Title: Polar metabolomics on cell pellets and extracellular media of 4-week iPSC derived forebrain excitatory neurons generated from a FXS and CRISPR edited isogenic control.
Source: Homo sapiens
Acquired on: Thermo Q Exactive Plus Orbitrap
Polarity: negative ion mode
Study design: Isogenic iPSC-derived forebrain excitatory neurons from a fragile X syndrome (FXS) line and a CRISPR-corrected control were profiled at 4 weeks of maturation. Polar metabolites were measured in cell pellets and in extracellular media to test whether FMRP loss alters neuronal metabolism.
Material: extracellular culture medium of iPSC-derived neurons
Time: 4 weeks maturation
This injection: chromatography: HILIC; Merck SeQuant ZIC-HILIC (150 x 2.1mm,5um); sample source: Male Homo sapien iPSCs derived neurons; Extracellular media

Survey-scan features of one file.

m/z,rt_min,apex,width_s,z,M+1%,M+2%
245.079,6.61,6.8e4,4,-,-,-
174.078,6.63,4.0e5,39,-,-,-
135.067,6.63,3.9e5,47,-,-,-
174.066,6.63,3.9e5,76,-,-,-
162.078,6.63,3.9e5,43,-,-,-
205.073,6.63,3.8e5,53,-,-,-
150.030,6.63,3.8e5,75,-,-,-
160.062,6.63,3.7e5,49,-,-,-
200.057,6.63,3.6e5,54,-,-,-
138.030,6.63,3.3e5,95,-,-,-
255.100,6.63,2.9e5,26,-,-,-
232.084,6.63,2.9e5,3,-,-,-
229.084,6.63,2.8e5,14,-,-,-
241.084,6.63,2.8e5,11,-,-,-
148.062,6.63,2.7e5,14,-,-,-
226.073,6.63,2.7e5,26,-,-,-
176.057,6.63,2.6e5,44,-,-,-
140.046,6.63,2.5e5,76,-,-,-
149.035,6.63,2.5e5,46,-,-,-
135.019,6.63,2.4e5,66,-,-,-
180.077,6.63,2.4e5,43,-,-,-
151.062,6.63,2.4e5,49,-,-,-
158.054,6.63,2.0e5,40,-,-,-
137.046,6.63,2.0e5,40,-,-,-
219.088,6.63,1.9e5,44,-,-,-
94.040,6.63,1.9e5,46,-,-,-
201.089,6.63,1.9e5,44,-,-,-
195.067,6.63,1.9e5,17,-,-,-
212.057,6.63,1.8e5,23,-,-,-
97.003,6.63,1.8e5,6,-,-,-
79.029,6.63,1.8e5,10,-,-,-
267.100,6.63,1.8e5,12,-,-,-
135.038,6.63,1.7e5,47,-,-,-
297.153,6.63,1.7e5,82,-,-,-
144.019,6.63,1.7e5,53,-,-,-
128.009,6.63,1.6e5,10,-,-,-
220.084,6.63,1.5e5,4,-,-,-
227.068,6.63,1.5e5,6,-,-,-
119.035,6.63,1.5e5,31,-,-,-
268.096,6.63,1.4e5,8,-,-,-
231.100,6.63,1.4e5,4,-,-,-
215.057,6.63,1.4e5,36,-,-,-
141.030,6.63,1.3e5,23,-,-,-
249.090,6.63,1.3e5,4,-,-,-
125.071,6.63,1.3e5,107,-,-,-
107.060,6.63,1.3e5,29,-,-,-
151.070,6.63,1.3e5,13,-,-,-
123.066,6.63,1.3e5,27,-,-,-
160.070,6.63,1.3e5,92,-,-,-
164.057,6.63,1.3e5,19,-,-,-
174.041,6.63,1.3e5,23,-,-,-
170.072,6.63,1.3e5,19,-,-,-
160.087,6.63,1.3e5,9,-,-,-
186.067,6.63,1.2e5,20,-,-,-
197.058,6.63,1.2e5,29,-,-,-
156.066,6.63,1.2e5,36,-,-,-
217.084,6.63,1.2e5,13,-,-,-
215.068,6.63,1.1e5,17,-,-,-
278.116,6.63,1.1e5,14,-,-,-
206.068,6.63,1.1e5,26,-,-,-
131.060,6.63,1.1e5,57,-,-,-
280.096,6.63,1.0e5,7,-,-,-
308.127,6.63,9.9e4,9,-,-,-
227.093,6.63,9.4e4,6,-,-,-
215.105,6.63,9.2e4,37,-,-,-
243.089,6.63,9.1e4,4,-,-,-
265.121,6.63,8.9e4,6,-,-,-
254.116,6.63,8.5e4,7,-,-,-
252.089,6.63,8.5e4,4,-,-,-
270.100,6.63,8.5e4,7,-,-,-
199.081,6.63,8.2e4,21,-,-,-
284.127,6.63,8.0e4,4,-,-,-
223.083,6.63,7.8e4,4,-,-,-
140.985,6.63,7.5e4,10,-,-,-
236.094,6.63,7.4e4,7,-,-,-
260.115,6.63,7.1e4,9,-,-,-
379.087,6.63,7.0e4,11,-,-,-
221.068,6.63,6.7e4,6,-,-,-
224.058,6.63,6.5e4,4,-,-,-
292.096,6.63,6.4e4,4,-,-,-
226.093,6.63,6.4e4,9,-,-,-
256.120,6.63,6.2e4,4,-,-,-
115.052,6.66,3.1e5,13,-,-,-
317.112,6.66,2.1e5,13,-,-,-
118.050,6.66,1.5e5,41,-,-,-
130.050,6.66,1.2e5,96,-,-,-
269.099,6.66,1.1e5,10,-,-,-
119.072,6.66,9.9e4,11,-,-,-
170.081,6.66,9.8e4,13,-,-,-
220.147,6.66,5.9e4,9,-,-,-
339.094,6.68,1.1e5,11,-,-,-
123.044,6.68,9.7e4,40,-,-,-
96.968,6.68,9.0e4,20,-,-,-
136.990,6.68,8.9e4,29,-,-,-
292.132,6.68,7.0e4,4,-,-,-
283.131,6.68,6.6e4,7,-,-,-
265.044,6.70,3.6e5,10,-,-,-
181.051,6.70,1.3e5,14,-,-,-
150.055,6.70,1.2e5,14,-,-,-
124.059,6.70,1.1e5,13,-,-,-
258.100,6.70,1.1e5,13,-,-,-
199.098,6.70,1.0e5,14,-,-,-
110.071,6.70,8.7e4,24,-,-,-
406.903,6.70,7.5e4,11,-,-,-
233.068,6.70,5.9e4,6,-,-,-
225.078,6.70,5.3e4,4,-,-,-
238.025,6.71,6.5e4,11,-,-,-
186.086,6.73,4.0e5,11,-,-,-
154.061,6.73,3.5e5,60,-,-,-
163.039,6.73,2.3e5,14,-,-,-
399.097,6.73,2.3e5,10,1,29,4
119.049,6.73,1.4e5,10,-,-,-
389.143,6.73,1.1e5,10,-,-,-
427.087,6.73,1.1e5,14,1,15,-
423.158,6.73,8.4e4,13,-,-,-
522.184,6.73,8.4e4,10,1,21,-
413.999,6.73,6.5e4,9,1,13,-
608.162,6.73,5.8e4,10,1,34,-
114.019,6.75,3.4e5,11,-,-,-
117.020,6.75,3.1e5,9,-,-,-
391.155,6.75,2.3e5,13,1,18,-
117.045,6.75,1.9e5,75,-,-,-
123.030,6.75,1.6e5,40,-,-,-
129.045,6.75,1.3e5,16,-,-,-
155.045,6.75,1.3e5,17,-,-,-
119.035,6.75,1.3e5,6,-,-,-
586.180,6.75,1.2e5,7,1,34,-
146.046,6.75,1.1e5,16,-,-,-
421.079,6.75,1.1e5,10,1,16,-
188.082,6.75,1.1e5,17,-,-,-
164.065,6.75,1.1e5,7,-,-,-
218.022,6.75,1.0e5,14,-,-,-
164.057,6.75,9.6e4,6,-,-,-
109.003,6.75,9.5e4,13,-,-,-
134.054,6.75,9.0e4,34,-,-,-
156.031,6.75,8.7e4,6,-,-,-
190.081,6.75,8.4e4,13,-,-,-
124.014,6.75,7.9e4,10,-,-,-
238.073,6.75,7.8e4,4,-,-,-
185.111,6.75,7.6e4,22,-,-,-
165.066,6.75,7.4e4,10,-,-,-
265.121,6.75,7.1e4,4,-,-,-
163.070,6.75,6.9e4,19,-,-,-
228.053,6.75,6.6e4,4,-,-,-
103.029,6.75,6.1e4,14,-,-,-
176.093,6.75,5.9e4,16,-,-,-
248.115,6.75,5.8e4,9,-,-,-
233.104,6.75,5.8e4,4,-,-,-
229.092,6.75,5.4e4,4,-,-,-
274.095,6.75,5.4e4,4,-,-,-
194.905,6.77,8.1e4,6,-,-,-
432.010,6.77,7.1e4,10,1,23,-
127.075,6.77,6.5e4,26,-,-,-
107.049,6.77,6.4e4,7,-,-,-
235.083,6.77,5.7e4,7,-,-,-
243.089,6.77,5.6e4,4,-,-,-
336.899,6.80,8.7e4,38,-,-,-
136.039,6.80,6.5e4,13,-,-,-
236.125,6.80,5.4e4,7,-,-,-
134.060,6.82,8.2e4,16,-,-,-
221.068,6.82,7.5e4,6,-,-,-
256.095,6.82,7.2e4,4,-,-,-
192.089,6.82,6.4e4,6,-,-,-
242.041,6.85,3.2e5,17,1,5,-
308.013,6.85,1.3e5,13,-,-,-
213.186,6.85,8.1e4,30,-,-,-
258.015,6.85,6.4e4,13,-,-,-
92.013,6.85,5.2e4,7,-,-,-
135.970,6.87,9.4e4,36,-,-,-
194.905,6.87,7.6e4,14,-,-,-
348.006,6.87,6.3e4,10,-,-,-
106.036,6.89,8.7e4,6,-,-,-
77.968,6.89,6.2e4,13,-,-,-
165.018,6.89,6.1e4,10,-,-,-
251.101,6.89,5.5e4,9,-,-,-
185.118,6.92,7.5e4,14,-,-,-
117.055,6.92,7.2e4,32,-,-,-
203.082,6.94,2.1e5,12,-,-,-
292.892,6.94,6.8e4,24,-,-,-
90.026,6.94,6.6e4,19,-,-,-
162.959,6.96,2.9e5,22,-,-,-
158.060,6.96,8.3e4,13,-,-,-
164.115,6.96,7.5e4,13,-,-,-
170.081,6.96,5.8e4,9,-,-,-
228.932,6.99,1.8e5,18,-,-,-
122.966,6.99,1.2e5,22,-,-,-
80.010,6.99,9.5e4,30,-,-,-
206.046,6.99,9.1e4,17,-,-,-
138.019,6.99,6.0e4,12,-,-,-
140.034,6.99,6.0e4,9,-,-,-
73.016,7.01,8.6e4,17,-,-,-
244.906,7.01,7.1e4,17,-,-,-
165.066,7.01,6.9e4,7,-,-,-
140.965,7.01,6.4e4,16,-,-,-
106.048,7.04,1.6e5,19,-,-,-
119.035,7.04,1.5e5,10,-,-,-
220.084,7.04,1.2e5,13,-,-,-
164.065,7.04,1.1e5,9,-,-,-
84.019,7.04,1.0e5,24,-,-,-
174.041,7.04,1.0e5,20,-,-,-
